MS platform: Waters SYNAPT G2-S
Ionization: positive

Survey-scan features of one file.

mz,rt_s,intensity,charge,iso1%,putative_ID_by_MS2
622.052,524,2.0e4,-,-,
559.347,524,1.8e4,-,-,
581.385,524,1.6e4,-,-,
636.728,524,1.5e4,3,116,
578.353,524,1.1e4,-,-,
696.425,524,9.9e3,-,-,
700.433,524,7.9e3,-,-,
605.722,524,7.9e3,-,-,
579.350,524,7.8e3,-,-,
159.138,524,7.5e3,-,-,
685.758,524,6.6e3,-,-,
715.109,524,4.9e3,-,-,
700.766,524,4.4e3,-,-,
665.424,529,1.2e5,2,71,
548.351,529,8.9e4,-,-,
760.483,529,4.9e4,2,86,
578.357,529,4.3e4,-,-,
782.496,529,3.8e4,1,44,
592.701,529,2.8e4,3,109,
673.412,529,2.1e4,1,61,
656.073,529,1.3e4,3,114,
749.492,529,1.2e4,-,-,
670.750,529,9.6e3,3,109,
596.372,529,7.1e3,-,-,
618.377,529,4.4e3,-,-,
288.191,529,4.1e3,-,-,
729.446,529,3.5e3,-,-,
496.339,533,5.7e6,-,-,LPC 16:0; C24H50NO7P [M+H]+
519.325,533,2.1e5,-,-,
184.073,533,7.1e4,-,-,
621.397,533,6.5e4,-,-,
104.107,533,6.2e4,-,-,
738.470,533,5.3e4,-,-,
833.531,533,2.0e4,2,93,
563.684,533,1.4e4,-,-,
641.398,533,1.2e4,3,99,
725.445,533,9.2e3,-,-,
639.744,533,4.7e3,-,-,
694.445,538,8.8e4,2,70,
599.385,538,8.5e4,1,26,
716.458,538,5.0e4,2,79,
789.504,538,3.3e4,2,81,
691.966,538,2.9e4,2,83,
597.373,538,2.7e4,-,-,
811.517,538,2.3e4,1,54,
607.372,538,2.2e4,3,100,
612.048,538,2.0e4,3,111,
702.933,538,1.4e4,-,-,
626.723,538,1.3e4,3,100,
629.384,538,1.3e4,-,-,
660.745,538,1.1e4,-,-,
690.096,538,7.0e3,-,-,
147.102,538,5.1e3,-,-,
522.354,542,1.4e6,-,-,
544.336,542,2.0e5,-,-,
650.418,542,6.7e4,1,30,
745.478,542,4.4e4,2,77,
767.993,542,3.3e4,-,-,
658.406,542,1.6e4,-,-,
765.512,542,1.3e4,-,-,
681.421,542,1.2e4,-,-,
646.070,542,1.1e4,3,105,
753.966,542,9.0e3,-,-,
632.062,542,8.7e3,-,-,
723.464,547,5.2e4,-,-,
553.348,547,2.5e4,-,-,
631.395,547,1.5e4,-,-,
616.721,547,1.5e4,-,-,
694.767,547,5.9e3,-,-,
771.485,551,1.0e5,1,39,
701.453,551,5.1e4,-,-,
606.392,551,4.6e4,-,-,
816.516,551,4.2e4,-,-,
796.511,551,2.2e4,-,-,
587.368,551,1.4e4,-,-,
793.523,551,1.0e4,-,-,
665.751,551,7.4e3,-,-,
676.425,551,6.3e3,-,-,
634.409,551,5.7e3,-,-,
639.406,554,4.0e5,1,34,
683.432,554,2.5e5,1,36,
727.457,554,7.7e4,1,40,
679.439,554,4.1e4,-,-,
752.484,554,2.8e4,-,-,
774.498,554,2.6e4,-,-,
687.427,554,1.4e4,-,-,
847.545,554,1.0e4,-,-,
636.067,554,9.4e3,-,-,
651.076,554,8.1e3,-,-,
665.911,554,7.7e3,-,-,
780.500,554,5.3e3,-,-,
699.774,554,5.2e3,-,-,
657.426,559,3.1e4,-,-,
643.400,559,1.1e4,-,-,
592.371,559,8.7e3,-,-,
794.500,559,8.0e3,-,-,
698.428,559,7.4e3,-,-,
668.442,559,7.0e3,-,-,
685.099,559,6.2e3,-,-,
737.465,559,6.1e3,-,-,
728.788,559,4.9e3,-,-,
103.076,559,4.2e3,-,-,
708.454,563,2.6e4,-,-,
781.498,563,2.1e4,-,-,
670.424,563,1.1e4,-,-,
133.086,563,8.8e3,-,-,
760.582,563,7.6e3,-,-,
805.497,563,7.6e3,-,-,
845.531,563,6.1e3,-,-,
191.128,563,6.0e3,-,-,
738.466,568,2.0e4,-,-,
760.481,568,1.9e4,-,-,
742.466,568,1.8e4,-,-,
786.495,568,1.3e4,-,-,
704.452,568,1.3e4,-,-,
806.499,568,1.0e4,-,-,
655.412,568,9.8e3,-,-,
642.398,568,9.8e3,-,-,
626.391,568,9.0e3,-,-,
675.424,568,8.9e3,-,-,
806.566,568,5.6e3,-,-,
664.431,572,2.0e4,-,-,
739.456,572,2.0e4,-,-,
737.475,572,1.9e4,-,-,
689.429,572,1.7e4,-,-,
765.489,572,1.5e4,-,-,
720.457,572,1.4e4,-,-,
733.450,572,1.4e4,-,-,
773.480,572,1.4e4,-,-,
841.524,572,1.4e4,-,-,
690.426,572,1.4e4,-,-,
776.485,572,1.3e4,-,-,
722.458,572,1.3e4,2,57,
676.419,572,1.2e4,-,-,
738.958,572,1.2e4,-,-,
749.466,572,1.2e4,-,-,
832.532,572,1.1e4,-,-,
650.408,572,1.1e4,-,-,
823.517,572,1.1e4,-,-,
714.461,572,9.1e3,-,-,
767.979,572,9.1e3,-,-,
739.055,572,8.7e3,-,-,
633.393,572,8.6e3,-,-,
663.415,572,7.9e3,-,-,
625.390,572,7.6e3,-,-,
746.289,572,7.1e3,-,-,
697.762,572,6.1e3,-,-,
743.133,572,5.7e3,-,-,
709.442,577,2.0e4,2,57,
706.440,577,1.9e4,1,71,
679.426,577,1.8e4,2,49,
797.496,577,1.8e4,-,-,
787.493,577,1.8e4,1,45,
758.475,577,1.8e4,-,-,
755.476,577,1.8e4,-,-,
672.418,577,1.7e4,-,-,
730.454,577,1.7e4,2,47,
711.447,577,1.7e4,-,-,
780.484,577,1.7e4,-,-,
810.517,577,1.7e4,-,-,
826.516,577,1.6e4,-,-,
746.464,577,1.6e4,1,69,
766.488,577,1.6e4,-,-,
734.455,577,1.6e4,-,-,
682.429,577,1.6e4,-,-,
805.507,577,1.5e4,-,-,
757.484,577,1.5e4,-,-,
825.525,577,1.5e4,-,-,
800.501,577,1.4e4,1,76,
790.498,577,1.4e4,-,-,
762.476,577,1.4e4,-,-,
811.508,577,1.3e4,-,-,
691.435,577,1.3e4,-,-,
795.513,577,1.3e4,-,-,
763.484,577,1.3e4,2,72,
778.488,577,1.3e4,-,-,
749.478,577,1.3e4,-,-,
822.513,577,1.3e4,-,-,
740.469,577,1.2e4,-,-,
670.411,577,1.2e4,-,-,
675.418,577,1.2e4,2,67,
654.403,577,1.2e4,-,-,
771.472,577,1.2e4,-,-,
814.514,577,1.2e4,-,-,
777.485,577,1.2e4,-,-,
799.513,577,1.1e4,-,-,
723.952,577,1.1e4,-,-,
731.952,577,1.1e4,2,138,
816.509,577,1.1e4,-,-,
837.531,577,1.1e4,-,-,
809.499,577,1.0e4,-,-,
770.981,577,1.0e4,-,-,
700.099,577,9.3e3,3,175,
727.953,577,9.3e3,-,-,
692.029,577,9.1e3,-,-,
732.470,577,8.7e3,-,-,
644.400,577,8.6e3,-,-,
683.086,577,8.6e3,-,-,
776.883,577,8.5e3,-,-,
632.392,577,8.1e3,-,-,
792.996,577,8.1e3,-,-,
737.277,577,8.1e3,-,-,
773.994,577,7.9e3,-,-,
831.520,577,7.9e3,-,-,
683.622,577,7.8e3,-,-,
624.382,577,7.7e3,-,-,
709.639,577,7.6e3,-,-,
682.920,577,7.5e3,-,-,
783.085,577,7.3e3,-,-,
776.501,577,7.3e3,-,-,
789.510,577,7.3e3,-,-,
758.803,577,6.8e3,-,-,
690.589,577,6.3e3,-,-,
634.388,577,6.1e3,-,-,
744.296,577,5.9e3,-,-,
739.125,577,5.8e3,-,-,
759.473,581,2.2e4,-,-,
753.469,581,2.2e4,-,-,
724.447,581,2.0e4,-,-,
683.421,581,1.8e4,-,-,
741.463,581,1.8e4,-,-,
712.440,581,1.8e4,1,51,
694.435,581,1.7e4,2,64,
698.435,581,1.7e4,-,-,
702.438,581,1.7e4,-,-,
701.442,581,1.7e4,2,68,
812.504,581,1.7e4,1,67,
719.453,581,1.6e4,2,50,
705.444,581,1.6e4,2,61,
750.467,581,1.6e4,-,-,
720.447,581,1.6e4,-,-,
674.420,581,1.5e4,-,-,
677.423,581,1.5e4,2,55,
716.447,581,1.4e4,2,85,
721.445,581,1.4e4,-,-,
636.395,581,1.3e4,-,-,
645.403,581,1.3e4,-,-,
779.481,581,1.3e4,-,-,
667.420,581,1.3e4,-,-,
663.410,581,1.2e4,-,-,
799.499,581,1.2e4,-,-,
765.471,581,1.2e4,-,-,
817.511,581,1.2e4,1,81,
774.479,581,1.1e4,-,-,
840.532,581,1.1e4,-,-,
669.419,581,1.1e4,-,-,
847.530,581,1.1e4,-,-,
660.408,581,1.1e4,-,-,
834.525,581,1.1e4,-,-,
733.053,581,1.1e4,-,-,
753.662,581,1.1e4,-,-,
762.469,581,1.0e4,-,-,
751.461,581,9.1e3,-,-,
708.779,581,9.0e3,-,-,
692.424,581,8.9e3,-,-,
778.893,581,8.9e3,-,-,
699.932,581,8.6e3,-,-,
849.529,581,8.5e3,-,-,
705.258,581,8.5e3,-,-,
729.965,581,8.2e3,-,-,
807.502,581,8.0e3,-,-,
741.065,581,7.7e3,-,-,
653.902,581,7.6e3,-,-,
744.126,581,7.5e3,-,-,
736.055,581,7.5e3,-,-,
680.752,581,7.1e3,-,-,
724.779,581,7.1e3,-,-,
731.787,581,6.7e3,-,-,
728.127,581,6.3e3,-,-,
723.786,581,6.0e3,-,-,
836.528,581,6.0e3,-,-,
715.449,585,1.7e4,-,-,
685.426,585,1.7e4,-,-,
752.475,585,1.6e4,-,-,
688.427,585,1.6e4,-,-,
756.470,585,1.6e4,-,-,
791.498,585,1.5e4,1,66,
712.449,585,1.5e4,1,65,
703.435,585,1.5e4,-,-,
726.451,585,1.4e4,-,-,
668.413,585,1.4e4,-,-,
764.475,585,1.4e4,-,-,
745.459,585,1.4e4,-,-,
686.429,585,1.4e4,2,57,
741.456,585,1.4e4,2,47,
695.032,585,1.2e4,-,-,
796.502,585,1.2e4,-,-,
639.393,585,1.2e4,-,-,
770.882,585,1.1e4,-,-,
704.438,585,1.1e4,-,-,
648.401,585,1.0e4,-,-,
820.523,585,1.0e4,-,-,
771.082,585,1.0e4,-,-,
702.596,585,1.0e4,-,-,
647.409,585,9.9e3,-,-,
676.428,585,9.8e3,-,-,
708.944,585,9.6e3,-,-,
722.273,585,9.4e3,-,-,
703.838,585,9.3e3,-,-,
718.641,585,9.2e3,-,-,
734.280,585,9.0e3,-,-,
733.252,585,8.9e3,-,-,
782.989,585,8.9e3,-,-,
717.437,585,8.8e3,-,-,
754.485,585,8.5e3,-,-,
686.027,585,8.4e3,-,-,
758.278,585,8.3e3,-,-,
803.493,585,8.3e3,-,-,
696.938,585,8.0e3,-,-,
719.273,585,7.9e3,-,-,
742.454,585,7.8e3,2,93,
739.969,585,7.8e3,-,-,
638.401,585,7.3e3,-,-,
761.286,585,7.3e3,-,-,
746.971,585,6.7e3,-,-,
778.695,585,6.2e3,-,-,
771.277,585,6.1e3,-,-,
744.466,590,1.9e4,-,-,
735.459,590,1.6e4,1,55,
743.469,590,1.5e4,-,-,
697.432,590,1.4e4,-,-,
829.517,590,1.2e4,-,-,
719.446,590,1.2e4,2,68,
736.455,590,1.2e4,-,-,
687.925,590,1.1e4,-,-,
693.440,590,1.0e4,-,-,
760.971,590,1.0e4,2,92,
839.535,590,1.0e4,-,-,
654.414,590,9.9e3,-,-,
695.098,590,9.7e3,-,-,
706.637,590,9.4e3,-,-,
659.411,590,9.2e3,-,-,
761.493,590,9.0e3,-,-,
752.277,590,8.9e3,-,-,
751.488,590,8.8e3,-,-,
753.268,590,8.8e3,-,-,
781.994,590,8.7e3,-,-,
782.684,590,8.6e3,-,-,
706.836,590,8.3e3,-,-,
711.943,590,8.2e3,-,-,
762.073,590,7.9e3,-,-,
782.887,590,7.5e3,-,-,
747.665,590,7.4e3,-,-,
672.916,590,7.2e3,-,-,
759.978,590,6.6e3,-,-,
764.279,590,6.6e3,-,-,
710.033,590,6.5e3,-,-,
726.784,590,6.4e3,-,-,
697.596,590,6.3e3,-,-,
798.510,590,6.2e3,-,-,
170.097,590,5.7e3,-,-,
744.261,590,5.6e3,-,-,
785.487,593,1.4e4,-,-,
828.524,593,1.2e4,-,-,
784.488,593,1.1e4,-,-,
722.465,593,1.1e4,-,-,
844.527,593,1.0e4,-,-,
691.424,593,9.6e3,-,-,
794.493,593,9.6e3,-,-,
653.405,593,9.4e3,-,-,
641.397,593,8.6e3,-,-,
843.528,593,8.5e3,-,-,
735.662,593,8.4e3,-,-,
832.515,593,8.3e3,-,-,
823.510,593,7.8e3,-,-,
751.292,593,7.7e3,-,-,
763.301,593,7.7e3,-,-,
734.960,593,7.4e3,-,-,
774.984,593,7.3e3,-,-,
666.075,593,7.2e3,-,-,
727.050,593,6.6e3,-,-,
673.243,593,6.6e3,-,-,
721.948,593,6.2e3,-,-,
738.459,598,1.6e4,-,-,
718.446,598,1.4e4,-,-,
782.566,598,1.4e4,1,52,
771.491,598,1.3e4,-,-,
807.513,598,9.0e3,-,-,
738.860,598,8.8e3,-,-,
718.246,598,7.5e3,-,-,
704.771,598,6.6e3,3,103,
684.441,598,6.6e3,-,-,
747.471,602,1.7e4,-,-,
746.473,602,1.3e4,-,-,
729.454,602,1.2e4,-,-,
770.487,602,1.1e4,-,-,
696.439,602,1.1e4,-,-,
822.522,602,1.1e4,-,-,
671.412,602,1.1e4,-,-,
661.413,602,1.0e4,-,-,
783.506,602,8.4e3,-,-,
721.246,602,8.2e3,-,-,
730.054,602,7.9e3,-,-,
741.654,602,7.6e3,-,-,
748.962,602,7.2e3,-,-,
706.279,602,6.9e3,-,-,
683.222,602,6.1e3,-,-,
700.443,607,1.4e4,-,-,
775.491,607,1.2e4,-,-,
662.414,607,1.2e4,-,-,
